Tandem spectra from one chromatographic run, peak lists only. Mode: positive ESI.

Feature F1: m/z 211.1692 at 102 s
m/z = 71.050 81.070 83.086 85.065 93.070 94.066 95.049 95.086 99.044 99.081 107.086 109.102 111.081 119.061 119.086 121.101 135.117 137.096 155.106 175.148 193.158 211.169
abundance = 7 7 23 8 6 16 47 31 17 100 18 49 6 21 6 13 32 34 46 14 15 30

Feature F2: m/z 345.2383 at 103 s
m/z = 96.081 114.091 115.075 132.102 227.176 228.159 245.185 327.227
abundance = 6 100 4 13 7 58 15 20

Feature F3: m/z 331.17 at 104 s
m/z = 137.060 143.049 151.075 175.075 176.079 192.102 193.105 299.127
abundance = 26 13 5 23 5 100 17 7

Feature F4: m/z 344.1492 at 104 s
m/z = 114.091 233.059 237.091 253.086 265.086 266.090 269.080 282.088 283.096 284.104 297.112
abundance = 4 8 30 7 100 11 16 9 15 27 26

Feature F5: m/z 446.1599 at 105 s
m/z = 81.070 95.086 99.081 107.086 121.101 125.096 127.112 135.117 155.107 177.164 195.174 215.972 234.990 251.073 266.096 267.103 269.083 285.115 302.117 308.106 326.117 428.147
abundance = 19 34 16 30 69 19 100 15 20 73 15 16 30 26 47 33 20 34 24 21 40 17

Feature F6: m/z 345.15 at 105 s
m/z = 60.045 114.091 205.065 233.059 237.091 238.094 253.086 265.086 266.089 269.080 270.085 282.088 283.095 284.103 285.108 297.112 298.115
abundance = 5 4 5 9 36 10 6 100 41 18 5 10 17 31 11 26 10

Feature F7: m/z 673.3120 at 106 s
m/z = 107.049 145.065 151.075 189.091 206.118 258.125 265.086 270.125 283.133 284.104 284.136 297.110 312.159 330.170
abundance = 30 7 29 13 23 23 17 5 94 4 5 7 5 100

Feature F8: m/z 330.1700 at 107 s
m/z = 72.045 107.049 121.065 137.060 143.049 145.065 151.075 175.075 177.091 189.091 192.102 206.117 238.097 242.081 252.114 258.124 266.089 268.109 269.116 270.124 283.132 330.169
abundance = 8 100 6 18 6 14 83 15 8 33 66 26 13 13 13 12 17 8 10 17 63 19

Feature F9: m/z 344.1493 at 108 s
m/z = 209.096 233.059 237.091 252.078 253.086 265.085 266.089 268.072 269.080 282.088 283.096 284.104 285.108 297.112
abundance = 4 13 26 7 6 100 10 5 14 14 15 51 5 27

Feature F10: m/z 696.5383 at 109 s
m/z = 96.081 113.107 114.091 209.164 226.191 227.175 228.158 244.201 322.248 339.276 340.259 341.243 357.284 435.332 452.357 453.344 470.370 566.423 583.454 678.523 679.510 696.541
abundance = 9 4 100 64 19 52 30 18 57 17 36 9 25 18 6 35 29 20 38 23 13 31

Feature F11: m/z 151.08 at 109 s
m/z = 61.011 72.938 105.070 120.941 132.102 133.065 134.068 135.927 138.951
abundance = 31 6 40 13 6 100 4 6 5

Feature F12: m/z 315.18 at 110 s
m/z = 107.049 108.053 121.065 145.065 151.075 174.067 177.091 189.091 190.094 252.114 253.118 268.109 271.132 283.132 284.136 315.178
abundance = 100 11 8 16 15 4 5 30 7 12 4 9 7 46 19 11

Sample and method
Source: Euphorbiaceae
Instrument: Q-Exactive Plus
Preparation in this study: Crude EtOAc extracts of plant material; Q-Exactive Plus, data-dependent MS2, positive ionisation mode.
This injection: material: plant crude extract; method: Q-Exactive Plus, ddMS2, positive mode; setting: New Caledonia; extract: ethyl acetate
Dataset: New Caledonian Euphorbiaceae part1
MassIVE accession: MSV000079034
